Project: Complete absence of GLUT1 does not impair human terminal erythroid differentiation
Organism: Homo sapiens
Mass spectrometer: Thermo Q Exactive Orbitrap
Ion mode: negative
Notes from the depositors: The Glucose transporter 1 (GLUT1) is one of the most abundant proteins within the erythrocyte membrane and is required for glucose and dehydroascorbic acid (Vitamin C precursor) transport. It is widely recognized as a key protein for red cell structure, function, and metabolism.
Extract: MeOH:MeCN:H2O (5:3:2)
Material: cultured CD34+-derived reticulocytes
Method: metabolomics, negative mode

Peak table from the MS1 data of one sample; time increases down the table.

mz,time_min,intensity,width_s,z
364.9066,0.99,3.2e3,14,-
492.8371,0.99,2.4e3,3,-
378.9225,0.99,2.3e3,8,-
197.0035,0.99,2.1e3,8,-
272.9007,1.00,1.1e4,28,-
354.9038,1.00,4.4e3,27,-
378.8649,1.00,3.5e3,15,-
156.0654,1.00,2.8e3,7,-
112.0389,1.00,2.1e3,6,-
246.9211,1.00,1.7e3,13,-
161.8929,1.00,6.8e3,47,-
288.9319,1.00,6.2e3,21,-
262.9291,1.00,4.4e3,17,-
152.9380,1.00,3.9e3,25,-
123.0073,1.00,2.5e3,16,-
400.8429,1.00,1.8e3,5,-
80.9152,1.01,8.4e3,6,-
78.9173,1.01,6.5e3,6,-
118.9502,1.01,5.7e3,20,-
288.8746,1.01,5.4e3,22,-
302.8643,1.01,4.7e3,30,-
392.1496,1.01,3.6e3,4,-
328.8671,1.01,3.5e3,16,-
328.9012,1.01,2.1e3,9,-
446.8524,1.01,2.0e3,6,-
148.9789,1.01,1.6e3,9,-
196.8992,1.02,7.4e3,31,-
286.8905,1.02,3.3e3,28,-
216.0171,1.02,3.3e3,11,-
171.0264,1.02,3.2e3,23,-
278.8457,1.02,2.8e3,17,-
392.8803,1.02,2.6e3,20,-
172.0222,1.02,2.6e3,20,-
144.9743,1.02,2.3e3,17,-
352.8625,1.02,2.2e3,9,-
240.8814,1.02,2.0e3,10,-
388.9007,1.02,1.9e3,3,-
162.9669,1.03,1.6e4,23,-
134.9717,1.03,4.8e3,13,-
304.8619,1.03,2.0e3,7,-
156.9241,1.03,1.9e3,5,-
146.0446,1.03,1.9e3,6,-
302.9474,1.03,1.8e3,4,-
189.9744,1.03,1.7e3,4,-
394.8961,1.04,2.7e3,11,-
180.9296,1.04,2.1e3,19,-
346.8332,1.04,2.0e3,7,-
330.9163,1.04,1.7e3,3,-
94.9790,1.05,3.2e4,14,-
334.8964,1.05,3.6e3,25,-
142.9949,1.05,3.5e3,9,-
640.1278,1.05,2.2e3,6,-
114.9326,1.06,1.4e4,17,-
232.0587,1.06,4.2e3,12,-
220.9181,1.06,4.0e3,25,-
166.9354,1.06,3.6e3,28,-
200.9539,1.06,3.3e3,17,-
394.8387,1.06,2.1e3,13,-
338.9887,1.06,2.1e3,12,-
162.9300,1.06,2.1e3,5,-
198.0400,1.06,1.9e3,6,-
162.9388,1.06,1.5e3,4,-
134.9242,1.06,2.4e3,27,-
125.0594,1.06,2.1e3,4,-
87.0436,1.06,1.9e3,14,-
228.0299,1.06,1.7e3,10,-
463.1128,1.06,1.4e3,5,-
310.8776,1.07,5.1e3,20,-
338.9298,1.07,3.4e3,24,-
168.9720,1.07,2.2e3,16,-
172.9280,1.07,2.0e3,17,-
370.8518,1.07,1.7e3,4,-
684.1729,1.07,1.6e3,5,-
246.8977,1.08,3.4e3,26,-
304.9067,1.08,2.7e3,12,-
302.8901,1.08,2.7e3,24,-
280.8429,1.08,1.7e3,4,-
92.9998,1.08,1.7e3,6,-
244.9055,1.09,1.1e4,32,-
312.8933,1.09,5.5e3,28,-
222.8713,1.09,3.8e3,30,-
596.1216,1.09,3.3e3,46,-
251.1035,1.09,2.3e3,8,-
222.0298,1.09,2.3e3,9,-
408.8542,1.09,2.0e3,11,-
147.0439,1.09,1.9e3,11,-
244.8979,1.09,1.6e3,5,-
382.9560,1.09,1.5e3,3,-
182.9878,1.09,1.5e3,3,-
134.9716,1.10,6.8e3,3,-
262.8718,1.10,5.2e3,20,-
118.9254,1.10,5.1e3,26,-
222.9023,1.10,4.9e3,23,-
350.8701,1.10,4.7e3,25,-
198.8965,1.10,3.4e3,18,-
268.9243,1.10,3.4e3,14,-
114.9789,1.10,2.6e3,20,-
123.9792,1.10,2.3e3,6,-
246.8903,1.10,2.3e3,5,-
184.0475,1.10,2.2e3,4,-
82.0282,1.10,2.2e3,3,-
346.8905,1.10,2.1e3,5,-
239.0771,1.10,2.1e3,9,-
304.9398,1.10,1.7e3,4,-
242.9792,1.10,1.7e3,6,-
100.9841,1.11,7.0e3,46,-
368.8361,1.11,3.2e3,32,-
284.8981,1.11,2.5e3,17,-
129.0030,1.11,1.4e3,4,-
204.0635,1.12,1.8e3,7,-
266.8846,1.12,1.6e3,5,-
220.8867,1.12,5.4e3,24,-
326.8514,1.12,3.3e3,23,-
370.8776,1.12,2.5e3,11,-
394.8961,1.12,2.1e3,13,-
252.9253,1.13,2.0e3,13,-
216.8628,1.13,1.9e3,5,-
893.1566,1.13,1.5e3,3,-
418.8575,1.13,1.3e3,6,-
384.8678,1.13,1.2e3,5,-
134.9717,1.14,6.9e3,4,-
262.9549,1.14,3.4e3,24,-
366.8438,1.14,2.9e3,17,-
683.1725,1.14,2.7e3,17,-
127.0387,1.14,2.3e3,13,-
156.0654,1.14,2.3e3,20,-
180.9511,1.14,2.3e3,34,-
294.9360,1.14,1.9e3,12,-
171.0652,1.14,1.8e3,5,-
522.0830,1.14,1.7e3,8,-
377.0036,1.14,1.6e3,4,-
91.0205,1.15,1.3e4,6,-
655.1592,1.15,2.8e3,28,-
376.9065,1.15,2.4e3,10,-
224.0318,1.15,2.3e3,10,-
671.0992,1.15,2.0e3,12,-
74.9892,1.15,1.9e3,17,-
305.1973,1.15,1.8e3,6,-
282.9359,1.15,1.8e3,12,-
156.9241,1.15,1.7e3,5,-
198.9652,1.15,1.6e3,7,-
174.8599,1.15,1.3e3,4,-
214.8657,1.16,1.7e3,4,-
92.0239,1.17,2.7e3,29,-
124.0390,1.17,2.3e3,20,-
122.9662,1.17,3.8e3,32,-
667.1413,1.17,2.3e3,34,-
182.9877,1.17,1.7e3,25,-
127.0499,1.17,1.4e3,5,-
310.9349,1.18,2.9e3,25,-
270.9424,1.19,4.1e3,28,-
194.8761,1.19,2.6e3,7,-
416.8417,1.19,2.3e3,17,-
85.0028,1.19,2.2e3,23,-
198.9702,1.19,2.1e3,23,-
131.0812,1.19,2.0e3,5,-
400.8677,1.19,1.8e3,7,-
141.0179,1.19,1.8e3,4,-
304.8617,1.19,1.7e3,6,-
164.0706,1.20,3.6e4,12,1
204.9699,1.20,1.3e4,47,-
91.0204,1.20,1.1e4,3,-
178.9330,1.20,9.9e3,29,-
220.9440,1.20,7.7e3,34,-
164.8944,1.20,6.1e3,53,-
286.9163,1.20,5.5e3,28,-
260.8795,1.20,4.5e3,24,-
200.9231,1.20,3.4e3,26,-
260.8486,1.20,3.0e3,17,-
242.8725,1.20,2.4e3,15,-
160.9483,1.20,2.2e3,14,-
175.9585,1.20,1.9e3,9,-
231.0214,1.20,1.9e3,9,-
91.0278,1.20,1.5e3,9,-
114.9326,1.21,1.4e4,7,-
134.9717,1.21,7.3e3,3,-
326.9089,1.21,4.0e3,16,-
185.1538,1.21,3.5e3,4,-
342.8828,1.21,2.5e3,20,-
214.9388,1.21,2.0e3,3,-
97.0280,1.21,1.8e3,7,-
188.9384,1.22,6.1e3,34,-
307.1123,1.22,3.2e3,6,-
214.9480,1.22,3.1e3,12,-
240.0636,1.22,2.8e3,13,-
211.0394,1.22,2.5e3,13,-
99.0185,1.22,2.1e3,15,-
168.9883,1.22,2.0e3,6,-
731.1766,1.22,1.9e3,6,-
144.9532,1.22,1.9e3,4,-
226.9311,1.22,1.5e3,5,-
377.0037,1.22,1.4e3,3,-
140.9848,1.22,1.3e3,4,-
162.9669,1.23,1.5e4,7,-
162.8923,1.23,1.4e4,51,-
228.9314,1.23,1.2e4,30,-
191.1069,1.23,2.6e3,11,-
351.2028,1.23,1.9e3,2,-
96.9760,1.23,1.8e3,15,-
330.9426,1.23,1.8e3,5,-
186.0632,1.23,1.7e3,5,-
204.9125,1.23,1.0e4,31,-
597.0989,1.23,2.1e3,35,-
304.9061,1.23,2.0e3,5,-
168.9719,1.23,1.9e3,6,-
228.0296,1.23,1.5e3,5,-
370.8777,1.23,1.4e3,4,-
78.9574,1.25,1.7e4,23,-
195.9050,1.25,4.4e3,25,-
146.9956,1.25,2.7e3,18,-
113.0342,1.25,2.6e3,33,-
270.9748,1.25,2.2e3,12,-
155.0006,1.25,2.1e3,36,-
295.0500,1.25,1.9e3,6,-
803.1067,1.25,1.9e3,5,-
140.9768,1.25,1.5e3,5,-
240.8813,1.25,1.5e3,5,-
162.9590,1.26,2.1e4,43,-
160.8916,1.26,9.8e3,54,-
91.0209,1.26,5.8e3,2,-
132.9804,1.26,5.3e3,12,-
184.9847,1.26,2.3e3,15,-
91.0280,1.26,1.8e3,8,-
200.1729,1.26,1.6e3,3,-
203.9901,1.27,1.8e3,3,-
147.0268,1.27,1.5e3,5,-
178.9479,1.28,1.9e3,4,-
145.0314,1.28,1.8e3,5,-
684.1733,1.28,1.8e3,5,-
154.9351,1.28,1.7e3,6,-
164.9433,1.28,1.4e3,7,-
101.0593,1.29,1.3e4,7,-
156.8937,1.29,8.8e3,51,-
161.0345,1.29,2.3e3,16,-
92.9998,1.29,2.0e3,14,-
212.9861,1.29,1.7e3,10,-
123.9792,1.29,1.7e3,9,-
139.0017,1.29,1.6e3,5,-
134.0234,1.29,1.3e3,4,-
116.9581,1.29,4.1e3,30,-
118.9312,1.29,2.1e3,9,-
120.8954,1.29,1.8e3,6,-
236.8701,1.29,1.7e3,10,-
305.1973,1.29,1.7e3,18,-
212.8489,1.29,1.3e3,6,-
176.9829,1.30,5.9e3,42,-
214.9390,1.30,2.1e3,6,-
236.8923,1.30,1.4e3,4,-
146.9599,1.31,2.2e4,18,-
102.9872,1.31,7.7e3,7,-
132.9221,1.31,5.8e3,3,-
158.8920,1.31,5.6e3,46,-
118.8983,1.31,4.4e3,4,-
240.9813,1.31,4.4e3,30,-
286.9340,1.31,4.2e3,11,-
74.9921,1.31,3.7e3,10,-
286.9737,1.31,3.1e3,34,-
96.9747,1.31,2.4e3,27,-
244.8745,1.31,2.3e3,30,-
216.0542,1.31,2.3e3,14,-
238.9005,1.31,2.2e3,5,-
280.9206,1.31,1.9e3,8,-
177.8590,1.31,1.9e3,9,-
192.9105,1.31,1.9e3,25,-
125.0230,1.31,1.8e3,24,-
445.0848,1.31,1.8e3,17,-
112.0026,1.31,1.7e3,5,-
88.0024,1.31,1.7e3,14,-
214.8657,1.31,1.7e3,7,-
144.9532,1.31,1.5e3,4,-
116.9710,1.32,2.1e4,20,-
222.9148,1.32,2.5e3,26,-
176.9349,1.32,2.4e3,33,-
294.9038,1.32,2.2e3,23,-
172.0223,1.32,2.2e3,27,-
142.9480,1.32,1.9e3,7,-
656.1596,1.32,1.9e3,6,-
216.8533,1.32,1.3e3,4,-
196.8943,1.33,1.5e3,6,-
416.8419,1.34,2.1e3,5,-
178.9020,1.35,4.3e3,21,-
256.9590,1.35,3.8e3,11,-
128.9791,1.35,1.4e3,5,-
191.1070,1.35,1.3e3,4,-
138.9402,1.35,2.4e3,25,-
352.8623,1.35,2.3e3,10,-
234.8718,1.36,3.6e3,11,-
198.8964,1.36,2.7e3,13,-
244.9630,1.36,2.6e3,7,-
141.0180,1.36,2.0e3,9,-
236.8870,1.36,1.6e3,18,-
227.1647,1.36,1.4e3,5,-
154.0610,1.37,2.1e3,4,-
320.0624,1.37,1.4e3,5,-
186.1127,1.38,3.3e3,5,-
449.0431,1.38,2.4e3,35,-
284.2676,1.38,2.0e3,17,-
192.9574,1.38,1.6e3,7,-
523.0805,1.38,1.5e3,8,-
261.0255,1.38,1.5e3,3,-
91.0284,1.38,1.5e3,10,-
137.0231,1.39,3.8e4,6,1
159.8927,1.39,1.1e4,50,-
306.0767,1.39,2.3e3,2,-
278.1841,1.39,2.2e3,5,-
178.8873,1.39,2.2e3,15,-
210.9210,1.39,1.8e3,3,-
198.9651,1.39,1.6e3,5,-
108.9224,1.39,1.6e3,7,-
113.0593,1.39,1.5e3,16,-
231.1749,1.39,1.4e3,8,-
224.9735,1.40,1.4e3,4,-
237.8708,1.41,2.9e3,31,-
377.0038,1.41,2.3e3,14,-
171.0652,1.41,2.1e3,15,-
203.0223,1.41,2.1e3,12,-
194.8761,1.41,1.8e3,19,-
508.1220,1.41,1.8e3,8,-
641.1266,1.41,1.7e3,6,-
231.0214,1.41,1.7e3,8,-
299.0440,1.41,1.6e3,7,-
804.1064,1.41,1.6e3,4,-
230.0455,1.41,1.5e3,8,-
130.0496,1.41,1.5e3,8,-
203.9901,1.41,1.4e3,7,-
168.1021,1.41,1.4e3,3,-
114.9326,1.41,1.4e4,4,-
150.8883,1.41,1.1e4,14,-
152.8854,1.41,4.0e3,21,-
93.0330,1.41,2.4e3,10,-
161.0345,1.41,2.2e3,20,-
180.9571,1.41,2.0e3,21,-
222.9550,1.41,1.8e3,2,-
120.9534,1.41,1.7e3,8,-
163.0601,1.41,1.7e3,7,-
803.1062,1.41,1.6e3,11,-
177.8590,1.41,1.4e3,7,-
134.9718,1.42,8.4e3,25,-
639.1276,1.42,5.0e3,23,-
111.0073,1.42,3.3e3,6,-
191.0188,1.42,2.9e3,5,-
143.0338,1.42,2.4e3,4,-
115.0499,1.42,1.9e3,11,-
116.0703,1.42,1.9e3,17,-
108.0202,1.42,1.7e3,14,-
250.1445,1.42,1.5e3,6,-
168.9097,1.42,1.4e3,12,-
151.0501,1.42,1.4e3,8,-
152.9700,1.42,1.3e3,7,-
180.8586,1.43,2.2e3,13,-
213.0551,1.43,1.9e3,15,-
156.9420,1.43,1.9e3,19,-
196.9349,1.43,1.8e3,14,-
181.0708,1.43,1.4e3,5,-
111.0437,1.43,1.3e3,17,-
161.0991,1.44,2.4e3,8,-
684.1737,1.44,2.2e3,8,-
224.0317,1.44,2.1e3,12,-
186.0632,1.44,1.9e3,2,-
351.2028,1.44,1.8e3,14,-
134.0234,1.44,1.6e3,11,-
220.1463,1.44,1.4e3,6,-
172.1414,1.44,1.3e3,11,-
240.8702,1.45,4.8e3,28,-
747.1372,1.45,2.6e3,15,-
194.9234,1.45,1.8e3,15,-
80.9153,1.46,6.5e3,5,-
118.9252,1.46,5.2e3,5,-
177.9849,1.46,2.6e3,9,-
216.0171,1.46,2.5e3,2,-
239.8710,1.46,1.8e3,10,-
260.8487,1.46,1.7e3,17,-
118.0397,1.46,1.6e3,14,-
156.9240,1.46,1.4e3,3,-
145.0314,1.46,1.4e3,8,-
269.0129,1.46,1.4e3,4,-
163.0026,1.46,1.4e3,5,-
113.9248,1.46,1.3e3,4,-
90.9698,1.46,6.5e3,21,-
238.8697,1.46,3.3e3,29,-
656.1594,1.46,2.3e3,5,1
174.9460,1.46,1.8e3,5,-
158.0811,1.46,1.7e3,4,-
164.9770,1.46,1.5e3,7,-
200.9231,1.46,1.4e3,3,-
138.9975,1.46,1.3e3,3,-
132.9805,1.47,7.0e3,17,-
119.0336,1.47,2.5e3,18,-
581.1399,1.47,2.3e3,20,-
149.0596,1.47,1.6e3,16,-
192.0657,1.47,1.4e3,4,-
164.9434,1.47,1.3e3,6,-
131.0156,1.47,1.3e3,3,-
118.9252,1.48,5.1e3,10,-
157.0495,1.48,1.8e3,7,-
214.9389,1.48,1.5e3,10,-
151.8885,1.48,1.4e3,8,-
126.9037,1.49,1.8e3,17,-
212.8488,1.50,2.2e3,12,-
522.0834,1.50,1.9e3,17,-
